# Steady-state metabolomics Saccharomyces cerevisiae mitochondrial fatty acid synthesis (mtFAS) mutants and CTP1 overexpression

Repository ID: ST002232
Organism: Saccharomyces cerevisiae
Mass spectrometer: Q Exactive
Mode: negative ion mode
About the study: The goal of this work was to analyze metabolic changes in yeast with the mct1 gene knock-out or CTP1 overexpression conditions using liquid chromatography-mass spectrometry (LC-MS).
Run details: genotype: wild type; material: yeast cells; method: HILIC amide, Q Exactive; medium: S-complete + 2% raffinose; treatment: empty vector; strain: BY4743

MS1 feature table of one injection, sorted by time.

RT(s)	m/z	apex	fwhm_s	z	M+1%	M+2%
749	96.973	8.8e6	3	-	-	-
749	576.022	3.6e6	11	-	-	-
749	638.031	3.5e6	6	1	21	-
749	179.063	3.1e6	3	-	-	-
750	96.964	1.2e7	1	-	-	-
750	443.160	3.4e6	12	-	-	-
750	96.973	1.3e7	3	-	-	-
750	237.028	1.3e7	6	1	8	-
751	819.156	5.0e6	11	1	30	-
751	379.082	6.5e6	12	-	-	-
751	179.063	4.1e6	2	-	-	-
752	194.947	1.3e7	12	-	-	-
752	232.902	4.6e6	17	-	-	-
752	119.035	1.7e7	6	-	-	-
752	694.977	4.3e6	10	1	19	-
752	404.104	5.8e6	14	1	18	-
752	423.111	3.3e6	11	-	-	-
752	158.926	4.7e6	18	-	-	-
752	314.989	3.1e6	13	-	-	-
753	281.088	1.0e7	11	1	15	-
753	387.114	5.8e6	11	1	21	-
753	340.125	4.3e6	6	-	-	-
753	378.089	3.3e6	11	-	-	-
753	438.102	2.9e6	4	-	-	-
753	85.030	1.1e7	5	1	5	-
753	803.183	8.7e6	8	1	31	-
753	87.009	6.8e6	10	-	-	-
753	73.029	5.0e6	11	-	-	-
753	311.098	5.0e6	9	1	12	-
753	190.973	4.7e6	9	-	-	-
753	683.225	1.0e7	9	-	-	-
753	251.077	8.4e6	10	1	14	-
753	442.094	7.9e6	8	-	-	-
753	401.129	6.7e6	9	-	-	-
753	149.046	6.2e6	10	-	-	-
753	379.065	3.2e6	9	-	-	-
753	95.014	3.2e6	10	-	-	-
754	303.069	8.4e6	10	-	-	-
754	223.071	3.6e6	8	-	-	-
754	131.035	1.1e7	11	-	-	-
754	705.207	1.0e7	8	1	24	-
754	305.088	6.5e6	11	1	19	-
754	324.102	5.3e6	11	-	-	-
754	128.040	4.9e6	4	-	-	-
754	180.060	1.0e7	11	1	21	-
754	153.017	5.4e6	10	-	-	-
755	125.025	6.9e6	13	-	-	-
755	119.035	1.8e7	5	-	-	-
755	171.028	3.5e6	9	-	-	-
755	299.015	6.6e6	9	-	-	-
755	168.991	3.9e6	6	-	-	-
756	461.068	1.0e7	8	-	-	-
756	601.139	1.9e7	4	1	26	-
756	128.040	4.5e6	2	-	-	-
756	287.077	4.3e6	9	1	14	-
756	166.975	1.1e7	5	-	-	-
756	208.983	4.2e6	9	-	-	-
756	261.059	4.0e6	10	-	-	-
756	664.161	3.5e6	5	1	26	-
757	216.928	1.3e7	16	-	-	-
757	679.004	4.4e6	9	-	-	-
757	101.027	3.4e6	2	-	-	-
757	336.887	3.5e6	13	-	-	-
757	314.905	4.4e6	14	-	-	-
758	322.044	1.4e7	6	-	-	-
759	178.973	7.1e6	17	-	-	-
759	141.017	1.1e7	14	-	-	-
760	275.125	1.1e7	5	1	13	-
760	469.167	8.3e6	7	-	-	-
760	257.114	5.4e6	5	1	16	-
760	590.111	3.4e6	5	-	-	-
760	198.918	9.7e6	18	-	-	-
761	289.033	1.1e7	6	1	8	3
761	128.040	5.9e6	6	-	-	-
761	455.152	4.8e6	8	-	-	-
761	401.015	3.3e6	6	1	16	-
761	175.061	3.0e6	12	-	-	-
762	96.973	9.4e6	9	-	-	-
763	129.039	3.8e6	18	1	14	-
764	456.136	1.0e7	7	1	18	-
765	178.884	1.1e7	10	-	-	-
765	604.070	7.4e6	5	-	-	-
765	196.895	9.0e6	11	-	-	-
765	128.040	5.6e6	8	-	-	-
765	428.140	5.1e6	10	-	-	-
766	111.009	5.6e6	1	-	-	-
766	358.948	3.7e6	6	1	14	-
766	394.955	2.9e6	7	1	9	7
767	541.034	2.9e6	3	1	14	-
767	378.981	1.1e7	5	-	-	-
767	356.990	5.7e6	4	-	-	-
767	356.999	4.5e6	6	1	9	-
767	168.991	3.4e6	5	-	-	-
768	519.052	1.3e7	3	1	15	6
768	199.001	6.3e6	5	-	-	-
768	173.009	3.2e6	4	-	-	-
768	535.084	2.8e6	4	2	46	-
769	462.066	5.1e6	4	1	18	-
769	721.098	7.5e6	3	1	21	7
769	230.530	4.3e6	4	2	16	-
769	134.047	6.9e6	5	-	-	-
769	683.141	2.8e6	2	1	21	-
770	623.121	9.7e6	2	1	21	6
770	525.143	4.1e6	3	1	26	-
770	585.165	1.7e7	3	1	23	-
770	571.149	3.5e6	3	-	-	-
770	661.159	3.1e6	3	1	27	-
770	645.186	6.2e6	3	1	28	-
771	689.154	5.1e6	5	1	22	-
771	275.017	8.3e6	5	-	-	-
771	239.016	4.0e6	8	-	-	-
772	111.009	8.1e6	4	-	-	-
772	554.122	4.1e6	9	-	-	-
772	504.150	8.0e6	3	-	-	-
773	503.112	1.2e7	8	-	-	-
773	1010.339	5.7e6	8	1	35	-
773	504.135	4.5e6	9	-	-	-
773	507.170	4.0e6	8	-	-	-
773	125.792	5.5e6	8	-	-	-
773	398.130	3.0e6	6	-	-	-
773	591.178	3.8e6	8	1	48	-
773	368.059	3.4e6	6	-	-	-
773	113.025	5.0e6	5	-	-	-
774	605.194	5.6e6	9	-	-	-
774	541.135	1.6e7	9	-	-	-
774	540.142	1.1e7	8	-	-	-
774	579.177	3.2e6	7	-	-	-
774	566.157	2.0e7	8	1	23	-
774	650.214	3.9e6	9	-	-	-
774	661.193	3.2e6	5	-	-	-
775	565.188	1.9e7	8	-	-	-
775	612.148	1.0e7	8	-	-	-
775	111.929	6.3e6	7	-	-	-
775	542.140	3.6e6	7	1	39	-
775	634.209	2.8e6	6	-	-	-
775	647.204	3.0e6	4	-	-	-
775	658.231	3.2e6	8	-	-	-
776	633.207	1.0e7	8	-	-	-
776	577.161	3.2e6	7	-	-	-
776	83.014	2.8e6	6	-	-	-
776	221.067	1.8e7	22	1	11	-
776	304.061	4.1e6	4	-	-	-
776	503.223	3.9e6	6	-	-	-
776	305.069	9.2e6	8	-	-	-
776	613.140	4.5e6	7	-	-	-
776	71.014	2.8e6	5	-	-	-
777	402.994	1.9e7	9	-	-	-
777	427.074	5.3e6	6	-	-	-
777	566.190	3.7e6	8	-	-	-
777	426.084	1.0e7	7	-	-	-
778	113.025	8.3e6	4	-	-	-
778	111.009	5.8e6	3	-	-	-
778	272.089	3.2e6	7	-	-	-
778	925.244	5.1e6	4	2	64	-
778	762.208	3.0e6	8	-	-	-
779	96.960	1.2e7	1	-	-	-
779	113.025	9.8e6	3	-	-	-
779	143.035	7.8e6	28	-	-	-
779	161.046	6.7e6	26	1	11	-
779	340.993	3.8e6	6	-	-	-
779	128.040	3.5e6	3	-	-	-
779	843.158	2.9e6	6	-	-	-
779	287.077	1.6e7	11	1	15	-
779	71.014	3.4e6	1	-	-	-
780	323.098	7.1e6	19	-	-	-
780	241.012	5.0e6	8	-	-	-
780	305.087	3.4e6	12	-	-	-
780	725.229	1.5e7	5	1	32	12
780	101.025	1.0e7	7	-	-	-
780	111.009	1.0e7	2	-	-	-
780	89.025	5.4e6	7	-	-	-
781	421.075	3.2e6	5	-	-	-
781	87.009	3.5e6	51	-	-	-
781	120.013	2.9e6	8	-	-	-
781	402.011	7.1e6	6	-	-	-
781	505.988	5.4e6	6	1	13	-
781	71.014	3.8e6	11	-	-	-
781	130.088	2.9e6	25	-	-	-
782	113.025	7.2e6	48	-	-	-
782	89.025	4.2e6	10	-	-	-
782	111.009	1.6e7	2	1	7	-
782	134.028	4.0e6	8	1	15	7
782	96.960	1.8e7	4	-	-	-
783	101.025	1.1e7	7	-	-	-
783	85.030	4.3e6	19	-	-	-
783	176.936	4.8e6	16	-	-	-
783	222.064	3.7e6	7	-	-	-
784	341.109	1.6e7	7	1	15	-
784	111.009	1.6e7	47	-	-	-
784	439.087	8.2e6	7	-	-	-
785	482.961	2.8e6	6	-	-	-
786	128.040	5.4e6	7	1	6	-
786	96.973	3.4e6	1	-	-	-
787	128.040	5.5e6	57	-	-	-
787	442.017	8.5e6	8	1	12	-
789	196.895	5.7e6	37	-	-	-
789	178.884	6.3e6	38	-	-	-
789	582.144	4.3e6	6	1	23	-
791	125.025	6.0e6	84	-	-	-
793	78.959	1.8e7	2	-	-	-
794	101.025	1.0e7	54	-	-	-
795	665.215	6.2e6	17	-	-	-
796	78.959	1.7e7	2	-	-	-
799	78.959	1.6e7	3	-	-	-
800	78.959	1.5e7	1	-	-	-
803	78.959	1.3e7	5	-	-	-
804	96.960	1.1e7	3	-	-	-
808	78.959	1.2e7	2	-	-	-
808	202.120	4.0e6	9	1	9	-
809	78.959	1.1e7	2	-	-	-
810	134.047	3.4e6	5	-	-	-
813	78.959	1.1e7	8	-	-	-
814	665.215	6.4e6	7	-	-	-
815	134.047	3.3e6	6	-	-	-
816	96.960	7.1e6	21	-	-	-
822	96.970	1.0e7	3	-	-	-
822	78.959	9.0e6	2	-	-	-
822	78.959	8.7e6	1	-	-	-
822	438.102	7.1e6	13	1	14	-
824	497.210	5.7e6	11	1	21	-
824	134.047	3.3e6	85	-	-	-
825	96.970	9.7e6	2	-	-	-
827	96.970	9.3e6	7	-	-	-
827	78.959	8.2e6	3	-	-	-
830	78.959	8.1e6	3	-	-	-
832	78.959	8.1e6	4	-	-	-
834	96.970	7.9e6	2	-	-	-
835	469.204	9.2e6	14	1	19	-
835	762.207	6.2e6	8	-	-	-
837	665.234	9.5e6	8	1	29	-
837	78.959	6.7e6	4	-	-	-
837	412.146	5.0e6	8	-	-	-
838	96.970	7.3e6	1	-	-	-
838	78.959	6.8e6	1	-	-	-
840	96.970	7.7e6	2	-	-	-
840	78.959	7.3e6	2	-	-	-
841	96.970	7.5e6	2	-	-	-
843	96.970	7.5e6	2	-	-	-
847	96.970	7.5e6	3	-	-	-
849	78.959	6.2e6	1	-	-	-
849	96.970	7.0e6	2	-	-	-
852	96.970	7.2e6	3	-	-	-
857	78.959	6.1e6	4	-	-	-
857	96.960	4.0e6	2	-	-	-
858	96.970	6.6e6	3	-	-	-
858	96.960	4.0e6	3	-	-	-
860	96.970	6.4e6	1	-	-	-
861	78.959	6.1e6	2	-	-	-
861	96.960	3.9e6	58	-	-	-
861	78.959	5.5e6	1	-	-	-
863	78.959	5.6e6	1	-	-	-
864	96.970	6.4e6	7	-	-	-
869	96.970	6.0e6	2	-	-	-
869	78.959	5.2e6	2	-	-	-
871	78.959	5.5e6	4	-	-	-
871	96.970	6.1e6	3	-	-	-
875	96.970	5.9e6	2	-	-	-
875	78.959	5.6e6	10	-	-	-
876	96.970	5.8e6	4	-	-	-
879	96.970	5.7e6	2	-	-	-
882	96.970	5.6e6	3	-	-	-
886	96.970	5.5e6	4	-	-	-
890	96.970	5.3e6	3	-	-	-
898	78.959	4.8e6	2	-	-	-
900	78.959	4.4e6	1	-	-	-
901	96.970	5.6e6	9	-	-	-
902	96.970	5.4e6	1	-	-	-
904	96.970	5.8e6	3	-	-	-
906	96.970	5.8e6	1	-	-	-
907	78.959	5.3e6	4	-	-	-
907	78.959	4.6e6	1	-	-	-
909	96.970	5.8e6	2	-	-	-
910	96.970	5.9e6	1	-	-	-
912	96.970	5.9e6	3	-	-	-
913	217.003	3.3e6	90	1	8	-
913	78.959	5.3e6	2	-	-	-
916	78.959	4.8e6	1	-	-	-
917	96.970	6.1e6	2	-	-	-
920	96.970	6.6e6	2	-	-	-
921	78.959	5.2e6	2	-	-	-
922	470.207	1.0e7	17	-	-	-
923	78.959	5.0e6	7	-	-	-
923	307.151	1.3e7	17	-	-	-
924	217.119	2.9e6	16	-	-	-
926	445.193	3.7e6	12	-	-	-
926	347.216	1.4e7	8	1	12	-
926	695.439	4.3e6	8	-	-	-
926	385.172	3.0e6	12	1	17	-
927	521.327	1.5e7	8	1	21	4
927	619.305	3.6e6	12	1	25	-
927	174.108	1.9e7	11	1	2	-
927	145.104	6.5e6	3	-	-	-
927	369.198	4.4e6	12	1	14	-
928	174.102	4.5e6	10	1	8	-
929	96.970	8.0e6	12	-	-	-
929	173.109	7.9e6	8	-	-	-
929	146.096	7.4e6	11	1	6	-
929	271.081	4.4e6	14	-	-	-
932	131.087	8.2e6	4	-	-	-
932	154.062	5.1e6	21	1	9	-
933	96.970	7.3e6	4	-	-	-
933	478.168	4.3e6	22	1	27	-
933	173.093	4.3e6	13	-	-	-
935	134.047	3.5e6	117	-	-	-
938	130.088	2.9e6	72	-	-	-
941	145.094	3.0e6	1	-	-	-
941	111.009	2.8e6	1	-	-	-
941	128.040	2.8e6	8	-	-	-
942	75.009	3.3e6	1	-	-	-
943	111.009	4.0e6	2	-	-	-
944	96.970	6.0e6	3	-	-	-
944	116.929	3.6e6	6	-	-	-
947	111.009	4.2e6	4	-	-	-
947	78.959	4.6e6	3	-	-	-
948	111.009	6.9e6	1	-	-	-
948	191.020	1.6e7	7	1	8	1
948	194.906	7.3e6	8	-	-	-
948	175.061	5.8e6	8	1	8	-
949	111.009	5.0e6	1	-	-	-
949	133.014	3.2e6	11	1	4	-
950	75.009	3.3e6	2	1	2	-
950	191.020	1.1e7	1	-	-	-
950	101.025	5.4e6	1	1	5	-
951	173.105	8.5e6	6	1	7	-
951	96.970	5.6e6	2	-	-	-
951	111.009	5.2e6	8	1	6	-
951	78.959	4.7e6	6	-	-	-
952	469.204	4.2e6	7	1	22	4
953	194.906	4.5e6	7	-	-	-
954	128.040	3.2e6	39	-	-	-
957	191.020	1.5e7	8	1	7	-
957	175.061	3.9e6	8	1	8	-
958	101.025	5.0e6	8	1	4	-
959	75.009	3.7e6	2	1	3	-
960	96.970	5.0e6	5	-	-	-
960	111.009	4.6e6	17	1	5	-
960	78.959	4.2e6	3	-	-	-
961	191.020	1.0e7	19	1	7	-
966	101.025	5.3e6	3	1	4	-
966	96.970	4.6e6	2	-	-	-
966	78.959	4.2e6	22	-	-	-
969	96.970	4.6e6	4	-	-	-
972	96.970	4.6e6	8	-	-	-
974	75.009	3.6e6	1	-	-	-
979	194.906	5.9e6	5	-	-	-
979	111.009	4.5e6	5	-	-	-
979	134.895	2.8e6	5	-	-	-
980	96.970	4.2e6	2	-	-	-
980	116.929	3.7e6	24	-	-	-
981	96.970	4.2e6	3	-	-	-
985	75.009	4.1e6	1	1	2	-
985	98.025	3.0e6	2	1	4	-
985	194.906	3.8e6	1	-	-	-
986	96.970	4.4e6	1	-	-	-
986	194.906	4.6e6	2	-	-	-
986	116.929	3.3e6	2	-	-	-
986	111.009	3.1e6	1	1	5	-
987	191.020	7.8e6	2	1	6	-
988	75.009	3.3e6	2	-	-	-
989	191.020	6.7e6	1	1	7	-
989	194.906	6.0e6	1	-	-	-
989	116.929	4.1e6	1	-	-	-
989	111.009	3.5e6	3	-	-	-
989	75.009	4.0e6	1	-	-	-
990	96.970	4.3e6	6	-	-	-
993	75.009	3.5e6	2	1	3	-
995	191.020	5.9e6	4	-	-	-
995	194.906	5.9e6	2	-	-	-
995	116.929	4.0e6	4	-	-	-
995	111.009	3.0e6	5	-	-	-
996	134.895	2.8e6	2	-	-	-
998	75.009	3.7e6	1	-	-	-
998	98.025	2.9e6	9	-	-	-
998	191.020	5.5e6	4	-	-	-
1000	101.025	4.3e6	2	1	5	-
1007	194.906	6.7e6	3	-	-	-
1007	134.895	3.1e6	3	-	-	-
1007	111.009	2.9e6	7	-	-	-
1007	101.025	4.3e6	2	-	-	-
1008	75.009	3.2e6	1	1	3	-
1014	96.970	4.0e6	4	-	-	-
1016	75.009	3.7e6	3	1	2	-
1019	96.970	4.1e6	9	-	-	-
1020	217.003	3.8e6	18	-	-	-
1021	194.906	6.6e6	3	-	-	-
1021	191.020	4.3e6	3	1	6	-
1021	116.929	3.8e6	3	-	-	-
1021	134.895	2.9e6	3	-	-	-
1022	75.009	3.1e6	1	-	-	-
1024	75.009	3.3e6	2	-	-	-
1026	194.906	7.4e6	7	-	-	-
1026	191.020	4.4e6	6	1	6	2
1026	116.929	3.9e6	7	-	-	-
1030	96.970	4.0e6	3	-	-	-
1032	75.009	2.9e6	1	-	-	-
1033	191.020	3.7e6	2	1	6	-
1034	75.009	3.4e6	2	1	2	-
1036	191.020	3.8e6	3	1	7	-
1039	191.020	3.9e6	3	-	-	-
1040	194.906	7.7e6	3	-	-	-
